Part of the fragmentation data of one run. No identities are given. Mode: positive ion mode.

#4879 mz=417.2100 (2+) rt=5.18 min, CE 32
84.0811 | 40; 86.0964 | 26; 110.0716 | 77; 129.1025 | 29; 130.0864 | 17; 147.1124 | 15; 156.0774 | 11; 201.1230 | 48; 229.1198 | 8; 251.0971 | 6; 266.1613 | 12; 284.1713 | 11; 294.1455 | 9; 316.1732 | 6; 359.6958 | 12; 366.1273 | 39; 408.2041 | 37; 408.7025 | 17; 417.2087 | 100; 468.2939 | 13; 477.2097 | 6; 605.3053 | 10

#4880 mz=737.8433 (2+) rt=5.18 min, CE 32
102.0554 | 3; 110.0722 | 4; 128.0711 | 3; 129.1023 | 6; 185.0926 | 16; 213.0870 | 7; 226.1211 | 2; 355.1657 | 3; 385.1403 | 4; 477.2437 | 4; 552.3013 | 5; 565.2936 | 2; 576.3092 | 6; 609.8124 | 4; 691.3356 | 6; 707.3374 | 3; 715.8501 | 100; 716.3378 | 46; 737.8527 | 2; 819.4205 | 4; 947.4848 | 4; 1218.5952 | 2

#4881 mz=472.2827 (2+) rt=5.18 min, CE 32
70.0652 | 10; 72.0809 | 28; 84.0446 | 10; 84.0809 | 23; 86.0965 | 100; 87.1000 | 4; 101.0712 | 5; 110.0716 | 14; 129.1024 | 32; 130.0504 | 12; 147.0765 | 23; 185.1651 | 86; 186.1244 | 9; 186.1686 | 6; 213.1599 | 30; 216.0974 | 10; 260.1606 | 5; 329.1805 | 4; 585.3327 | 10; 660.3602 | 5; 731.4066 | 40; 732.4154 | 11

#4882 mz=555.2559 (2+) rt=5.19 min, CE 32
84.0444 | 16; 84.0809 | 17; 86.0965 | 24; 101.0711 | 12; 102.0371 | 7; 110.0714 | 49; 129.1026 | 24; 130.0501 | 27; 136.0748 | 6; 147.0764 | 41; 187.1442 | 34; 199.0910 | 13; 227.0837 | 7; 260.1593 | 7; 384.7036 | 6; 407.1879 | 6; 435.1779 | 6; 533.2614 | 100; 533.7609 | 50; 668.3242 | 18; 668.6490 | 12; 668.9748 | 10

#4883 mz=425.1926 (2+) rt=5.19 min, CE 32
84.0447 | 9; 84.0809 | 39; 86.0964 | 26; 110.0719 | 20; 129.1021 | 18; 130.0868 | 10; 147.1143 | 9; 201.1239 | 22; 244.6191 | 8; 245.1123 | 19; 302.1309 | 18; 302.6266 | 24; 303.6347 | 7; 311.1357 | 27; 358.6735 | 7; 359.1661 | 8; 361.1481 | 13; 367.6815 | 23; 368.1823 | 8; 416.1880 | 32; 416.6805 | 28; 425.1915 | 100

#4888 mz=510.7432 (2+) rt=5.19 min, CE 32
84.0445 | 17; 84.0810 | 23; 86.0967 | 23; 87.0550 | 8; 101.0706 | 9; 110.0714 | 36; 129.1020 | 20; 261.0601 | 9; 335.0969 | 12; 382.6740 | 6; 396.6706 | 12; 424.2057 | 6; 439.2164 | 15; 453.2105 | 7; 462.2126 | 20; 495.7470 | 6; 499.5903 | 9; 501.7462 | 12; 502.2405 | 7; 506.2568 | 8; 510.7441 | 100; 645.3526 | 14

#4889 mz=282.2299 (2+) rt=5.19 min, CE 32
57.7690 | 4; 58.0655 | 15; 72.0818 | 4; 84.0809 | 19; 112.1125 | 26; 129.6418 | 4; 227.1763 | 6; 253.8837 | 6; 264.7129 | 13; 273.2256 | 8; 273.7175 | 66; 274.2192 | 18; 282.2283 | 100; 284.0312 | 8; 285.0127 | 14; 300.0623 | 50; 301.0592 | 8; 417.3024 | 6; 435.3219 | 17; 506.3964 | 6; 509.8900 | 4; 555.8170 | 4

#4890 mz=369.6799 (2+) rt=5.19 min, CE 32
61.3868 | 10; 70.0653 | 21; 84.0444 | 19; 84.0805 | 21; 95.0605 | 38; 95.0864 | 14; 109.1010 | 12; 110.0714 | 25; 129.1032 | 15; 135.1169 | 10; 136.0871 | 70; 147.1162 | 14; 149.1324 | 11; 161.1324 | 18; 164.0818 | 28; 175.1192 | 10; 291.1408 | 52; 291.6470 | 11; 347.6839 | 100; 348.1850 | 34; 418.2012 | 15; 531.2909 | 12

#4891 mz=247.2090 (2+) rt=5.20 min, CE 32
57.0703 | 1; 58.0654 | 2; 60.0810 | 10; 61.0842 | 2; 61.7897 | 1; 84.0805 | 2; 85.0285 | 100; 85.0646 | 3; 86.0319 | 52; 86.0676 | 2; 112.1128 | 2; 144.1023 | 2; 145.1047 | 3; 184.9125 | 1; 187.0975 | 12; 188.1004 | 34; 189.0968 | 1; 201.1231 | 2; 201.1635 | 1; 238.6956 | 10; 239.1973 | 3; 365.2793 | 3

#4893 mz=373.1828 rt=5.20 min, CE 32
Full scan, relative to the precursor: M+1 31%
70.0653 | 5; 84.0810 | 5; 86.0961 | 5; 110.0709 | 5; 115.1086 | 2; 129.1038 | 2; 130.9622 | 3; 197.0812 | 3; 355.1775 | 3; 373.1842 | 100

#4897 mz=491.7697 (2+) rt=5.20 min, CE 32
70.0652 | 18; 84.0446 | 5; 84.0809 | 21; 86.0964 | 14; 116.0707 | 100; 129.1024 | 44; 152.1428 | 4; 186.0874 | 4; 195.1126 | 4; 222.1242 | 4; 229.1564 | 7; 240.1347 | 12; 411.7289 | 5; 420.2397 | 14; 420.7415 | 5; 425.7238 | 7; 434.2389 | 11; 434.7427 | 3; 491.7690 | 40; 754.3711 | 7; 867.4694 | 18; 868.4658 | 6

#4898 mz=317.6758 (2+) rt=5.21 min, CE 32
85.0283 | 100; 85.3877 | 39; 86.0317 | 45; 137.0601 | 92; 138.0642 | 48; 299.2007 | 56; 380.2259 | 51; 411.2650 | 46

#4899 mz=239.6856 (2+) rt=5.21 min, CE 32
81.0700 | 21; 84.0808 | 7; 89.0598 | 100; 99.0809 | 14; 112.1130 | 10; 131.1183 | 21; 133.0857 | 54; 152.0704 | 11; 177.1129 | 9; 181.9167 | 12; 209.0676 | 9; 211.0263 | 7; 213.1616 | 6; 222.1678 | 20; 222.6705 | 6; 224.9688 | 10; 225.0428 | 80; 226.0474 | 13; 227.0231 | 26; 234.1497 | 6; 259.0459 | 6; 302.7996 | 9

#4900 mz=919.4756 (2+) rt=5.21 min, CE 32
129.1023 | 8; 142.1228 | 2; 187.1440 | 6; 197.1290 | 7; 215.1390 | 7; 216.0985 | 3; 261.1555 | 4; 295.1414 | 3; 310.2130 | 3; 332.1946 | 4; 675.3806 | 3; 747.3569 | 3; 755.8698 | 20; 756.3600 | 12; 756.8491 | 3; 812.4261 | 5; 910.4758 | 3; 910.9709 | 5; 911.4669 | 3; 919.4814 | 100; 1510.7250 | 5; 1511.7219 | 3

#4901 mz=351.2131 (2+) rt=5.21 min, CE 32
72.0808 | 100; 84.0444 | 18; 84.0808 | 20; 86.0965 | 34; 102.0548 | 8; 129.1022 | 46; 130.0866 | 12; 147.1132 | 26; 171.1494 | 13; 197.1285 | 51; 209.0905 | 11; 215.1398 | 26; 225.1247 | 10; 226.1186 | 18; 230.1508 | 17; 243.1423 | 9; 244.1295 | 16; 261.1556 | 59; 296.1961 | 8; 324.1894 | 13; 360.2242 | 43; 459.2927 | 27

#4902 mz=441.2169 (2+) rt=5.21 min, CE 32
70.0652 | 38; 84.0447 | 5; 84.0808 | 23; 110.0714 | 18; 120.0810 | 29; 129.1024 | 38; 166.0614 | 7; 186.0904 | 7; 195.0857 | 6; 204.1344 | 11; 207.1238 | 13; 231.1131 | 26; 235.1190 | 17; 263.6399 | 7; 266.1388 | 8; 312.1665 | 23; 389.2124 | 12; 432.7044 | 10; 441.2166 | 100; 465.2214 | 7; 493.2212 | 9; 526.2740 | 6

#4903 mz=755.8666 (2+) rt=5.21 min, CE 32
105.0659 | 2; 110.0713 | 7; 129.1022 | 11; 130.0865 | 2; 147.1129 | 2; 157.0973 | 3; 216.0984 | 4; 226.1211 | 2; 240.0894 | 2; 241.0835 | 2; 258.1082 | 2; 261.1559 | 4; 295.1409 | 3; 313.1502 | 2; 332.1934 | 3; 442.1878 | 2; 675.3812 | 2; 682.8186 | 2; 691.8221 | 2; 746.8666 | 5; 747.3507 | 6; 755.8691 | 100

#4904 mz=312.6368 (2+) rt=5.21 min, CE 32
70.0654 | 11; 84.0444 | 4; 84.0809 | 4; 86.0971 | 11; 91.0543 | 13; 101.0711 | 3; 129.1028 | 7; 149.0235 | 8; 183.1501 | 5; 211.1436 | 4; 265.0174 | 3; 267.0707 | 3; 277.4165 | 2; 281.0504 | 19; 282.1101 | 6; 283.0312 | 7; 285.0755 | 5; 290.6237 | 47; 291.1259 | 12; 297.0487 | 8; 299.0615 | 100; 314.1768 | 3

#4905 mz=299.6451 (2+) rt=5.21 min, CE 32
70.0648 | 14; 72.0440 | 14; 74.0602 | 35; 86.0960 | 14; 110.0716 | 75; 116.0706 | 31; 118.0502 | 38; 205.0818 | 12; 235.1189 | 24; 251.1496 | 33; 253.1297 | 17; 265.0186 | 17; 267.0103 | 13; 267.6369 | 13; 281.0509 | 100; 282.0513 | 29; 283.0367 | 40; 284.0400 | 17; 285.0255 | 28; 302.0602 | 29; 338.1797 | 17; 366.2149 | 13

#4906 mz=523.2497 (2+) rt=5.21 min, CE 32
87.0553 | 16; 102.0548 | 16; 120.0655 | 41; 171.0763 | 20; 183.1497 | 21; 189.0872 | 48; 207.0976 | 58; 216.0981 | 16; 244.0925 | 15; 315.1355 | 14; 355.1488 | 17; 363.6625 | 30; 397.6917 | 16; 406.2065 | 90; 406.7065 | 30; 463.7224 | 17; 515.2217 | 20; 612.2366 | 17; 629.2640 | 100; 630.2650 | 22; 811.4031 | 16; 839.4034 | 41

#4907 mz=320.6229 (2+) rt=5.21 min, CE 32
84.0440 | 34; 84.0802 | 100; 86.0959 | 95; 111.2708 | 28; 212.0931 | 42; 219.0640 | 42; 298.6134 | 32; 302.1257 | 62

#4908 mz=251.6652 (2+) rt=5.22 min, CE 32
69.0700 | 11; 84.0809 | 13; 86.0965 | 100; 87.1003 | 4; 129.1024 | 63; 130.1060 | 3; 138.0532 | 3; 147.1138 | 2; 188.9705 | 2; 206.9807 | 5; 222.1231 | 6; 223.1113 | 2; 236.9906 | 3; 240.1344 | 33; 241.1408 | 3; 251.6640 | 4; 258.1455 | 6; 260.1963 | 6; 276.1560 | 2; 371.2285 | 14; 372.2315 | 3; 389.2403 | 12

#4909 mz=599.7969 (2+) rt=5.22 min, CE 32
84.0444 | 13; 84.0808 | 22; 86.0967 | 8; 102.0549 | 9; 110.0715 | 44; 129.0670 | 13; 129.1023 | 34; 130.0500 | 5; 130.0870 | 5; 147.0765 | 6; 147.1128 | 6; 226.1200 | 5; 240.0948 | 8; 249.1000 | 4; 261.1563 | 7; 267.1088 | 5; 581.7833 | 4; 582.2839 | 7; 590.7901 | 36; 591.2849 | 21; 599.7927 | 100; 675.3771 | 4

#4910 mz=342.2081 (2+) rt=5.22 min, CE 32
50.1391 | 13; 62.7742 | 12; 70.0650 | 21; 72.0808 | 100; 84.0444 | 19; 84.0807 | 30; 86.0963 | 32; 129.1014 | 62; 147.1099 | 19; 171.1474 | 17; 197.1283 | 43; 209.0944 | 22; 225.1252 | 13; 261.1557 | 49; 264.1608 | 21; 302.7774 | 20; 360.2251 | 36; 445.2173 | 14; 459.2977 | 19

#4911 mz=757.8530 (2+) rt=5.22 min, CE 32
105.0662 | 9; 110.0715 | 39; 129.1023 | 47; 130.0862 | 6; 130.1053 | 7; 157.0977 | 10; 209.0930 | 7; 216.0980 | 14; 226.1187 | 6; 241.0861 | 9; 244.1241 | 7; 261.1556 | 12; 332.1954 | 10; 443.1877 | 7; 683.8145 | 15; 684.3094 | 7; 708.3416 | 9; 739.3405 | 6; 747.8568 | 22; 748.3497 | 32; 748.8517 | 17; 757.8529 | 100

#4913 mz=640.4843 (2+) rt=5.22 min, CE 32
93.0442 | 5; 101.0711 | 7; 110.0715 | 100; 111.0748 | 5; 129.1023 | 21; 136.0755 | 15; 156.0770 | 5; 209.1398 | 8; 237.1248 | 18; 313.1485 | 6; 402.1801 | 7; 561.8025 | 7; 596.2971 | 6; 596.4736 | 12; 596.6362 | 10; 618.3516 | 5; 633.9565 | 6; 634.6177 | 10; 634.9478 | 7; 635.2974 | 5; 688.3414 | 5; 715.7705 | 6

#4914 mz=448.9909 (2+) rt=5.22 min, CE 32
70.0283 | 25; 70.0653 | 35; 72.0810 | 28; 84.0442 | 66; 84.0809 | 95; 86.0967 | 73; 88.0392 | 60; 105.0652 | 25; 110.0713 | 100; 129.1019 | 55; 130.0651 | 65; 156.0757 | 21; 156.4369 | 17; 169.5428 | 15; 184.5928 | 17; 201.1239 | 71; 310.7108 | 16; 407.8271 | 20

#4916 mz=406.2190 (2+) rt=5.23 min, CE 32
84.0809 | 7; 86.0965 | 36; 87.0555 | 5; 88.0393 | 13; 110.0714 | 52; 129.1021 | 7; 141.1027 | 8; 147.1125 | 8; 156.0766 | 9; 156.1021 | 6; 183.1137 | 8; 201.1236 | 100; 202.1266 | 9; 229.1173 | 12; 251.1519 | 5; 266.1619 | 9; 284.1712 | 15; 348.2107 | 5; 468.2935 | 7; 565.3126 | 5; 582.3362 | 18; 583.3411 | 6

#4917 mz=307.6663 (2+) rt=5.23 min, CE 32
70.0648 | 14; 81.0692 | 11; 93.0700 | 100; 107.0859 | 59; 109.1012 | 12; 110.0709 | 25; 111.0802 | 34; 121.1014 | 35; 122.0273 | 30; 123.1168 | 43; 125.0953 | 14; 133.1008 | 47; 139.1128 | 13; 151.1120 | 79; 169.1230 | 34; 183.0858 | 13; 255.1076 | 14; 269.8980 | 13; 272.1318 | 31; 273.1148 | 87; 290.1396 | 52; 399.6993 | 13

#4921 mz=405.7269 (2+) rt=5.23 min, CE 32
84.0809 | 8; 86.0964 | 37; 87.0554 | 6; 88.0394 | 13; 110.0714 | 53; 129.1023 | 8; 130.0871 | 5; 141.1021 | 8; 147.1131 | 8; 156.0766 | 10; 156.1025 | 7; 158.0928 | 6; 183.1129 | 8; 201.1234 | 100; 202.1264 | 7; 229.1185 | 12; 266.1618 | 10; 284.1718 | 16; 348.2140 | 7; 405.7270 | 39; 468.2937 | 8; 582.3358 | 18

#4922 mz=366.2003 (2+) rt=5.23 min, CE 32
60.0449 | 8; 70.0289 | 8; 84.0444 | 14; 84.0810 | 45; 86.0602 | 9; 86.0964 | 57; 87.0552 | 12; 129.1024 | 100; 131.0817 | 64; 132.1020 | 19; 181.0604 | 8; 214.1192 | 17; 240.1341 | 13; 242.1129 | 46; 260.1958 | 19; 348.6840 | 13; 349.1827 | 9; 357.1938 | 12; 357.6889 | 21; 358.1888 | 8; 366.2011 | 70; 490.2920 | 23

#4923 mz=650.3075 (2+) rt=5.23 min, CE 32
110.0715 | 19; 141.1024 | 4; 156.1022 | 4; 175.1191 | 3; 201.1235 | 33; 229.1185 | 4; 253.0932 | 7; 421.7172 | 7; 462.2458 | 5; 536.2526 | 5; 577.2664 | 5; 586.2606 | 7; 586.7593 | 3; 590.3417 | 8; 592.7946 | 4; 641.3026 | 7; 641.7979 | 8; 650.3084 | 100; 705.3684 | 5; 714.3326 | 3; 842.4280 | 5; 1071.4971 | 2

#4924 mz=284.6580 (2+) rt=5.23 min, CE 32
84.0810 | 2; 86.0965 | 100; 87.1001 | 4; 110.0715 | 42; 111.0745 | 2; 129.1008 | 2; 152.0320 | 4; 153.0352 | 3; 154.0833 | 2; 155.0879 | 2; 156.0770 | 82; 157.0784 | 4; 159.0760 | 4; 251.1505 | 3; 266.1620 | 4; 269.1606 | 7; 284.6566 | 3; 302.0613 | 2; 340.1953 | 4; 437.2115 | 2; 455.2248 | 29; 456.2313 | 5

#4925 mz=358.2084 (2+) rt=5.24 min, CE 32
70.0652 | 8; 72.0809 | 67; 87.0553 | 11; 88.0394 | 18; 110.0718 | 8; 127.0868 | 18; 141.1022 | 22; 158.0925 | 14; 169.0973 | 22; 175.1192 | 34; 186.1238 | 100; 201.1235 | 12; 214.1183 | 22; 229.1178 | 10; 251.1383 | 8; 257.1605 | 10; 274.1870 | 45; 306.1802 | 7; 341.1818 | 19; 403.2301 | 27; 502.2986 | 61; 503.3011 | 10

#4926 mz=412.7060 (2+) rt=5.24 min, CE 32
70.0653 | 40; 84.0444 | 9; 84.0807 | 31; 86.0960 | 6; 110.0716 | 28; 120.0811 | 36; 129.1024 | 26; 130.0866 | 10; 147.1126 | 15; 166.0606 | 6; 186.0908 | 9; 195.0887 | 7; 207.1243 | 15; 231.1132 | 29; 235.1199 | 19; 283.6561 | 28; 301.1424 | 6; 332.1939 | 17; 412.7071 | 100; 469.2554 | 9; 493.2217 | 6; 566.2944 | 5

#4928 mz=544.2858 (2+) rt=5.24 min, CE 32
84.0445 | 7; 84.0808 | 26; 86.0966 | 8; 110.0967 | 14; 129.1023 | 56; 130.0493 | 11; 147.0764 | 14; 155.1179 | 47; 186.1239 | 18; 234.1082 | 14; 266.1490 | 13; 267.1340 | 17; 284.1600 | 24; 397.2433 | 14; 419.2228 | 8; 513.2891 | 20; 513.7817 | 12; 522.2903 | 100; 522.7906 | 44; 548.2672 | 7; 647.3400 | 10; 760.4115 | 8

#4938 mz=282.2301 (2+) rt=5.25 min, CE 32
58.0652 | 6; 84.0810 | 10; 112.1123 | 11; 152.0320 | 100; 152.0588 | 7; 154.0838 | 66; 170.0422 | 16; 238.1051 | 16; 247.1029 | 6; 253.8802 | 10; 264.7151 | 5; 265.1158 | 43; 266.0974 | 5; 273.2223 | 6; 273.7187 | 29; 274.2177 | 6; 282.2283 | 54; 284.0323 | 10; 285.0128 | 20; 300.0621 | 66; 301.0623 | 9; 435.3128 | 7

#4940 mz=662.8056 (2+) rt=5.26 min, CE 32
101.0717 | 18; 102.0551 | 9; 110.0715 | 87; 129.1025 | 100; 130.0488 | 17; 136.0757 | 10; 147.0766 | 24; 173.1291 | 19; 195.0858 | 28; 201.1234 | 13; 240.1346 | 18; 306.1216 | 9; 598.2676 | 11; 598.7523 | 8; 631.7726 | 8; 640.7742 | 13; 653.7825 | 11; 654.3043 | 8; 658.9651 | 22; 659.1469 | 24; 659.3475 | 13; 659.5521 | 7

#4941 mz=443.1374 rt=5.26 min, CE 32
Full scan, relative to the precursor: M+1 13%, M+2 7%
110.0714 | 1; 249.0785 | 1; 407.1181 | 2; 425.1269 | 6; 443.1376 | 100

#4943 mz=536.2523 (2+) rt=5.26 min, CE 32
84.0445 | 9; 84.0808 | 12; 86.0964 | 12; 102.0549 | 4; 110.0714 | 60; 129.1024 | 11; 175.1197 | 6; 185.1646 | 7; 235.0827 | 5; 253.0934 | 11; 357.6687 | 8; 421.7172 | 23; 422.2180 | 9; 462.2436 | 8; 472.2048 | 9; 527.2488 | 10; 527.7408 | 17; 528.2411 | 6; 536.2526 | 100; 577.2758 | 6; 590.3409 | 10; 705.3680 | 11

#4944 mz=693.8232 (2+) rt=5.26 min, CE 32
110.0715 | 16; 129.1026 | 5; 141.1023 | 2; 156.1025 | 3; 201.1234 | 21; 229.1191 | 3; 253.0932 | 6; 465.2396 | 6; 465.7344 | 2; 491.3016 | 2; 579.7696 | 4; 636.3083 | 4; 641.3029 | 6; 641.8038 | 4; 677.3732 | 8; 684.8216 | 5; 685.3141 | 7; 685.8016 | 2; 693.8254 | 100; 710.2709 | 2; 792.4017 | 6; 929.4589 | 4

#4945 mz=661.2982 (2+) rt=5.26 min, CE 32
110.0716 | 6; 175.1188 | 4; 201.1236 | 6; 293.1579 | 3; 365.1418 | 3; 408.1834 | 4; 462.2445 | 4; 480.1709 | 10; 539.7394 | 6; 540.2385 | 3; 588.2479 | 4; 590.3488 | 4; 597.2524 | 25; 597.7487 | 10; 603.7902 | 5; 604.2896 | 3; 652.2903 | 6; 652.7900 | 7; 661.2996 | 100; 714.3356 | 3; 732.2600 | 5; 842.4302 | 4

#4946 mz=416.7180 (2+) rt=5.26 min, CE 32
84.0809 | 43; 86.0964 | 39; 87.0551 | 7; 88.0386 | 13; 110.0714 | 100; 112.1121 | 12; 129.1022 | 46; 130.0865 | 10; 147.1133 | 8; 156.0766 | 30; 158.0928 | 9; 201.1241 | 25; 209.1267 | 7; 227.1383 | 27; 381.0900 | 17; 390.0948 | 8; 407.7164 | 18; 408.2018 | 13; 416.7179 | 65; 454.9262 | 10; 455.2551 | 12; 455.5855 | 7

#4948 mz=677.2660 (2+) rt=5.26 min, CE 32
110.0709 | 17; 130.0664 | 24; 170.0596 | 11; 201.1227 | 14; 397.0842 | 10; 426.6621 | 17; 529.2859 | 12; 546.3329 | 14; 632.7436 | 16; 633.2532 | 14; 645.7466 | 22; 646.2534 | 31; 646.7485 | 19; 649.1686 | 20; 654.7527 | 47; 655.2545 | 61; 655.7542 | 27; 667.7484 | 11; 668.2607 | 26; 668.7513 | 19; 677.2653 | 100; 705.3498 | 11

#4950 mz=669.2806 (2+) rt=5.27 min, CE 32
110.0717 | 15; 129.1024 | 5; 185.1657 | 5; 261.0615 | 12; 279.0750 | 4; 324.6151 | 4; 335.0975 | 5; 418.6808 | 12; 496.1329 | 4; 574.2195 | 5; 583.2223 | 5; 589.7574 | 4; 596.2272 | 5; 605.2238 | 10; 638.2692 | 11; 638.7529 | 8; 647.2706 | 25; 647.7676 | 14; 660.2759 | 18; 660.7744 | 13; 661.2770 | 5; 669.2819 | 100

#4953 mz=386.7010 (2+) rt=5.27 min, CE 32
70.0653 | 8; 84.0444 | 7; 86.0963 | 6; 102.0550 | 4; 110.0587 | 7; 112.0872 | 5; 128.0702 | 8; 166.1139 | 6; 175.1190 | 4; 222.6573 | 8; 230.6360 | 9; 257.1155 | 3; 286.6420 | 5; 287.1781 | 12; 287.6776 | 3; 308.1639 | 38; 308.6646 | 9; 343.1832 | 6; 356.1900 | 4; 364.7061 | 100; 365.2070 | 28; 427.2763 | 3

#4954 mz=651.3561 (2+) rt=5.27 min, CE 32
110.0713 | 58; 129.1024 | 42; 131.0821 | 15; 156.1025 | 13; 201.1239 | 100; 202.1265 | 21; 229.1200 | 15; 242.1136 | 12; 253.0936 | 20; 422.2202 | 18; 462.2473 | 13; 463.2473 | 13; 536.7551 | 15; 578.2680 | 12; 586.7639 | 20; 590.3340 | 15; 591.3474 | 17; 593.2928 | 13; 641.8036 | 19; 642.2914 | 25; 706.3770 | 13; 843.4302 | 16

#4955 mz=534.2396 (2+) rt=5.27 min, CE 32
74.3677 | 3; 84.0442 | 8; 84.0809 | 8; 86.0963 | 5; 102.0552 | 3; 110.0723 | 16; 129.1025 | 9; 136.0753 | 3; 381.0976 | 3; 483.7167 | 10; 484.2204 | 6; 503.2528 | 3; 525.7388 | 9; 534.2407 | 100; 642.8469 | 3

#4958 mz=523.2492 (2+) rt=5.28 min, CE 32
86.0961 | 22; 87.0554 | 16; 102.0551 | 18; 110.0713 | 24; 120.0657 | 28; 129.1028 | 19; 183.1498 | 18; 189.0869 | 36; 207.0979 | 49; 216.0972 | 17; 244.0925 | 15; 355.1562 | 14; 363.6614 | 29; 406.2083 | 75; 406.7080 | 15; 463.7158 | 20; 515.2192 | 16; 601.2719 | 13; 629.2624 | 100; 630.2738 | 19; 811.4080 | 16; 839.3949 | 36

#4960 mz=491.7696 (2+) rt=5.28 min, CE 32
70.0653 | 18; 84.0450 | 7; 84.0809 | 24; 86.0964 | 12; 110.0714 | 8; 116.0708 | 100; 129.1026 | 43; 152.1442 | 4; 186.0882 | 4; 222.1253 | 4; 229.1554 | 7; 240.1338 | 11; 411.7290 | 4; 420.2401 | 17; 420.7411 | 5; 425.7263 | 6; 426.2253 | 5; 434.2403 | 13; 491.7674 | 48; 754.3791 | 7; 867.4694 | 15; 868.4761 | 6

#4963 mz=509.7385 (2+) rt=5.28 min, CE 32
72.0810 | 96; 84.0444 | 86; 84.0808 | 45; 101.0711 | 22; 102.0551 | 100; 110.0719 | 20; 118.0861 | 26; 129.1026 | 95; 130.0500 | 43; 233.1156 | 24; 239.1494 | 25; 240.1345 | 34; 241.0832 | 17; 259.0927 | 55; 355.1609 | 53; 361.2093 | 33; 383.1575 | 18; 445.2180 | 26; 472.2357 | 19; 489.2715 | 17; 509.7384 | 65; 760.3806 | 34

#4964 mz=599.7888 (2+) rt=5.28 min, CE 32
84.0444 | 13; 84.0808 | 9; 86.0965 | 12; 101.0711 | 6; 110.0715 | 61; 129.1021 | 11; 130.0498 | 11; 136.0753 | 9; 142.0867 | 7; 147.0762 | 9; 187.1083 | 42; 201.1238 | 7; 215.1025 | 16; 243.1071 | 8; 492.7390 | 10; 547.2719 | 9; 590.7911 | 8; 596.8964 | 8; 599.7913 | 100; 885.4000 | 7; 956.4776 | 6; 984.4689 | 7

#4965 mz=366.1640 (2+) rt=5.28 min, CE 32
70.0653 | 29; 72.0810 | 77; 84.0446 | 88; 102.0551 | 55; 108.0445 | 16; 110.0721 | 18; 112.0873 | 24; 126.0555 | 16; 130.0505 | 28; 148.0606 | 25; 154.0502 | 94; 157.1096 | 19; 181.1346 | 18; 207.1137 | 16; 235.1081 | 42; 253.1199 | 15; 271.1306 | 17; 335.1680 | 14; 415.1953 | 19; 433.2041 | 100; 434.2038 | 16; 542.2531 | 29

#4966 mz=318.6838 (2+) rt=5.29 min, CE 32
84.0444 | 18; 86.0599 | 4; 110.0717 | 15; 130.0499 | 28; 156.0769 | 7; 218.1589 | 6; 232.1581 | 10; 241.1619 | 5; 246.1551 | 18; 246.6549 | 8; 255.1602 | 14; 267.1699 | 5; 269.1576 | 13; 272.6793 | 5; 286.6783 | 4; 292.1595 | 5; 295.6808 | 30; 296.1830 | 11; 309.6816 | 8; 318.6836 | 100; 352.2494 | 6; 454.2754 | 6

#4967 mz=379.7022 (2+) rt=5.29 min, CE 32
80.1578 | 11; 84.0446 | 13; 110.0716 | 23; 123.0440 | 11; 138.6873 | 10; 165.0545 | 16; 187.0736 | 11; 281.1742 | 12; 286.8700 | 11; 290.1816 | 29; 299.1509 | 19; 313.1825 | 100; 313.6845 | 20; 370.6977 | 36; 371.1964 | 22; 379.7025 | 45; 639.3251 | 11; 677.6994 | 11

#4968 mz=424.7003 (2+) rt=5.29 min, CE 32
68.9914 | 19; 74.0601 | 51; 84.0445 | 96; 84.0807 | 100; 86.0963 | 27; 101.0712 | 22; 102.0554 | 31; 110.0716 | 68; 129.1021 | 100; 130.0494 | 38; 136.0748 | 26; 147.0744 | 27; 168.0638 | 19; 201.1216 | 21; 203.7397 | 21; 289.1997 | 21; 424.6944 | 40; 483.2777 | 26; 526.6169 | 21

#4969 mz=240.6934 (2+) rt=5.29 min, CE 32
72.0806 | 35; 81.0700 | 41; 99.0802 | 22; 112.1116 | 18; 130.0862 | 17; 153.1017 | 52; 154.1090 | 27; 174.1071 | 53; 174.1381 | 18; 175.1169 | 18; 210.1532 | 34; 210.9876 | 20; 211.0287 | 19; 214.1693 | 30; 223.1773 | 23; 226.0472 | 40; 227.0204 | 100; 229.0004 | 80; 232.1489 | 66; 243.0182 | 26; 259.0515 | 20; 409.3079 | 21

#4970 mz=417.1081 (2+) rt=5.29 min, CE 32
84.0810 | 29; 86.0964 | 47; 88.0396 | 13; 110.0715 | 100; 112.1124 | 12; 129.1030 | 35; 156.0769 | 40; 159.0476 | 21; 201.1221 | 20; 227.1383 | 18; 284.0552 | 15; 293.0587 | 13; 302.0691 | 12; 372.0803 | 27; 372.5756 | 16; 381.0890 | 41; 381.5865 | 14; 390.0899 | 48; 390.5926 | 23; 399.0986 | 20; 455.5850 | 24; 455.9244 | 13

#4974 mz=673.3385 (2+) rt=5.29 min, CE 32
101.0711 | 3; 110.0720 | 16; 129.1022 | 23; 132.6073 | 2; 136.0761 | 2; 141.8093 | 2; 185.1656 | 3; 197.1707 | 3; 204.0872 | 2; 204.1336 | 4; 222.1262 | 3; 235.1194 | 5; 240.1340 | 4; 279.1504 | 2; 388.8561 | 2; 441.2198 | 2; 532.2734 | 4; 575.7808 | 3; 658.3322 | 5; 666.9784 | 4; 667.3141 | 3; 673.3287 | 100

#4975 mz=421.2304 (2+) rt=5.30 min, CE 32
72.0808 | 29; 84.0444 | 29; 84.0806 | 19; 86.0964 | 13; 102.0546 | 9; 110.0714 | 6; 123.0441 | 6; 129.0663 | 5; 129.1024 | 45; 130.1055 | 6; 136.0759 | 66; 147.0437 | 5; 165.0547 | 48; 167.0818 | 8; 182.0814 | 100; 186.1229 | 6; 195.0752 | 11; 213.0866 | 9; 241.0829 | 11; 399.2350 | 11; 490.2597 | 7; 491.2596 | 5

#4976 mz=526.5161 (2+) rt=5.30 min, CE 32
83.0602 | 11; 84.0446 | 55; 84.0809 | 49; 86.0965 | 36; 101.0712 | 12; 110.0715 | 100; 129.1019 | 55; 136.0765 | 15; 225.0989 | 17; 243.1108 | 20; 462.2884 | 11; 483.2563 | 14; 511.0021 | 10; 511.2612 | 13; 515.2612 | 11; 515.5105 | 13; 517.7638 | 10; 521.7687 | 13; 522.0245 | 16; 522.2620 | 14; 553.7745 | 13; 610.3162 | 19

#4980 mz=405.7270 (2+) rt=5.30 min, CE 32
72.0809 | 13; 84.0806 | 26; 86.0966 | 47; 88.0388 | 12; 110.0716 | 90; 112.1130 | 10; 129.1029 | 39; 136.0756 | 15; 137.0793 | 10; 156.0771 | 19; 158.0934 | 11; 201.1237 | 100; 211.0865 | 52; 227.1396 | 20; 229.0969 | 79; 230.1026 | 9; 284.1694 | 17; 294.1185 | 9; 405.7252 | 30; 455.2523 | 13; 582.3311 | 16; 674.1671 | 7

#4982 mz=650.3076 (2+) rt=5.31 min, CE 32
101.0716 | 17; 102.0548 | 10; 105.0662 | 38; 110.0716 | 70; 129.1024 | 33; 130.0499 | 34; 136.0754 | 29; 147.0766 | 45; 181.0622 | 14; 185.1648 | 29; 195.0863 | 17; 201.1250 | 12; 216.0981 | 19; 310.1409 | 9; 631.9440 | 13; 632.2747 | 10; 643.9562 | 11; 650.2989 | 100; 755.5977 | 15; 866.3750 | 28; 866.8598 | 15; 900.8854 | 11

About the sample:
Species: Homo sapiens
Instrument: Thermo Q Exactive HF-X Orbitrap
Material: seminal plasma
Clinical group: normal semen quality
Birth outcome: Not-live birth
Sample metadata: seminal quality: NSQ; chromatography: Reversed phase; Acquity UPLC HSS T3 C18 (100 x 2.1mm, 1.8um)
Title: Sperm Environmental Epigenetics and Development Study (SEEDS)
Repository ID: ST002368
